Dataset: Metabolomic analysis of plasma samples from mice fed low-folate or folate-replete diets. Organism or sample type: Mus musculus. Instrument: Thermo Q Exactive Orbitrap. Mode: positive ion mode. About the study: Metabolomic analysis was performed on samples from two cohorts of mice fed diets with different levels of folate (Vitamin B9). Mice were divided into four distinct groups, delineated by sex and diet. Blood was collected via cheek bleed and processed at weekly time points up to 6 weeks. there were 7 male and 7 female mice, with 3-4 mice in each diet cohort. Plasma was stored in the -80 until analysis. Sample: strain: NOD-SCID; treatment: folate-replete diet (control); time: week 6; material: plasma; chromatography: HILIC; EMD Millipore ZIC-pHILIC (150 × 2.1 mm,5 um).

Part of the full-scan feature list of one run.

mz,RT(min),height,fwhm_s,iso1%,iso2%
1089.533,27.31,8.0e4,9,-,-
1060.534,27.32,6.8e4,2,-,-
1076.086,27.34,9.7e4,1,-,-
1074.976,27.35,7.6e4,2,-,-
1091.659,27.35,1.2e5,5,-,-
1092.286,27.36,7.8e4,2,-,-
1089.784,27.36,1.1e5,1,-,-
1091.534,27.36,7.0e4,4,-,-
1065.421,27.38,6.7e4,1,-,-
1081.176,27.43,8.1e4,2,-,-
1097.513,27.44,9.1e4,2,-,-
1084.937,27.45,8.2e4,2,-,-
1073.524,27.45,7.8e4,2,-,-
1081.769,27.46,7.4e4,1,-,-
1089.780,27.47,8.6e4,2,-,-
1075.402,27.47,6.7e4,2,-,-
1097.647,27.48,7.1e4,5,-,-
1089.282,27.48,1.5e5,9,-,-
1060.948,27.48,7.1e4,3,-,-
1094.657,27.49,8.6e4,3,73,-
1074.193,27.49,7.5e4,2,-,-
1090.031,27.49,9.2e4,5,-,-
1091.280,27.49,9.2e4,3,-,-
1080.515,27.49,8.4e4,2,-,-
1089.907,27.49,1.2e5,5,-,-
1088.321,27.49,1.0e5,3,-,-
1075.651,27.49,9.3e4,1,-,-
1044.251,27.49,8.6e4,2,-,-
1031.411,27.49,8.1e4,2,-,-
1094.904,27.50,9.6e4,4,-,-
1092.036,27.50,9.0e4,4,99,-
1050.088,27.50,7.2e4,2,-,-
1089.533,27.50,2.1e5,6,-,-
1090.282,27.50,8.3e4,2,-,-
1092.731,27.50,7.7e4,2,-,-
1091.408,27.51,1.3e5,4,130,-
1087.590,27.51,9.5e4,1,-,-
1090.342,27.51,8.9e4,4,-,-
1093.473,27.51,8.3e4,3,-,-
1065.865,27.51,8.2e4,2,-,-
1037.167,27.51,7.3e4,2,-,-
1090.889,27.51,7.1e4,2,-,-
1075.017,27.52,8.8e4,1,-,-
1069.280,27.52,8.6e4,2,-,-
1054.761,27.52,7.5e4,2,-,-
1045.520,27.52,6.9e4,2,-,-
1092.156,27.52,1.1e5,4,-,-
1068.405,27.52,7.9e4,2,-,-
1059.023,27.52,7.1e4,3,-,-
1079.996,27.52,6.9e4,3,-,-
1089.655,27.53,2.2e5,2,-,-
1091.533,27.53,1.9e5,4,-,-
1084.010,27.53,9.4e4,2,-,-
1081.211,27.53,8.3e4,3,-,-
1089.407,27.53,1.7e5,13,-,-
1089.781,27.53,1.5e5,3,-,-
1083.772,27.53,1.0e5,3,-,-
1092.410,27.53,8.2e4,5,-,-
1091.660,27.54,1.8e5,6,36,-
1091.156,27.54,8.3e4,2,-,-
1061.349,27.54,1.0e5,1,-,-
1047.615,27.54,8.2e4,2,-,-
1044.612,27.54,7.4e4,2,-,-
1047.704,27.54,7.0e4,2,-,-
1094.784,27.55,1.2e5,3,-,-
1089.157,27.55,1.1e5,5,-,-
1046.402,27.55,9.3e4,2,-,-
1035.356,27.55,1.0e5,5,-,-
1084.521,27.55,7.7e4,2,-,-
1043.035,27.55,7.6e4,2,-,-
1094.409,27.55,7.3e4,3,-,-
1074.939,27.56,1.1e5,3,-,-
1091.283,27.56,9.5e4,4,-,-
1099.635,27.56,7.3e4,2,-,-
1042.291,27.56,7.3e4,3,-,-
1041.748,27.56,1.1e5,1,104,-
1041.819,27.56,8.5e4,2,-,-
1044.334,27.56,7.3e4,5,-,-
1067.252,27.56,7.2e4,2,-,-
1091.783,27.57,2.1e5,2,-,-
1074.703,27.57,1.1e5,1,-,-
1040.932,27.57,9.9e4,1,-,-
1042.353,27.57,8.4e4,3,-,-
1062.344,27.58,7.9e4,2,-,-
1064.558,27.58,1.0e5,4,-,-
1021.530,27.59,1.1e5,1,-,-
1034.576,27.59,9.1e4,2,-,-
1092.407,27.59,1.3e5,1,-,-
1052.058,27.59,9.9e4,2,-,-
1097.571,27.59,9.0e4,3,-,-
1092.031,27.60,1.8e5,5,-,-
1065.949,27.60,1.0e5,1,-,-
1062.768,27.60,8.1e4,2,-,-
1075.125,27.60,8.0e4,2,-,-
1010.502,27.61,7.9e4,2,-,-
1022.223,27.61,8.8e4,2,-,-
1059.168,27.62,9.4e4,2,-,-
1064.486,27.62,6.8e4,2,-,-
1042.014,27.63,1.7e5,3,-,-
1091.408,27.63,1.2e5,5,-,-
1070.923,27.63,1.0e5,6,-,-
1071.535,27.63,9.4e4,2,-,-
1090.582,27.63,1.0e5,3,-,-
1047.676,27.64,8.1e4,3,-,-
1095.107,27.65,6.7e4,3,-,-
1077.302,27.65,7.7e4,2,-,-
1052.620,27.65,7.5e4,2,-,-
1042.085,27.65,7.5e4,5,-,-
1042.147,27.65,1.3e5,2,-,-
1061.988,27.65,8.3e4,3,-,-
1067.566,27.65,7.8e4,2,-,-
1092.533,27.67,7.3e4,2,-,-
1091.293,27.68,1.1e5,2,-,-
1083.763,27.68,8.5e4,2,-,-
1087.653,27.68,7.4e4,5,-,-
1062.051,27.68,8.2e4,2,-,-
1074.935,27.69,8.4e4,3,-,-
1032.867,27.69,7.4e4,2,-,-
1061.917,27.72,8.0e4,2,-,-
1089.280,27.72,7.6e4,2,96,-
1052.193,27.73,6.8e4,2,-,-
1092.284,27.75,7.8e4,2,-,-
1079.418,27.75,6.8e4,1,-,-
1091.535,27.79,6.9e4,2,-,-
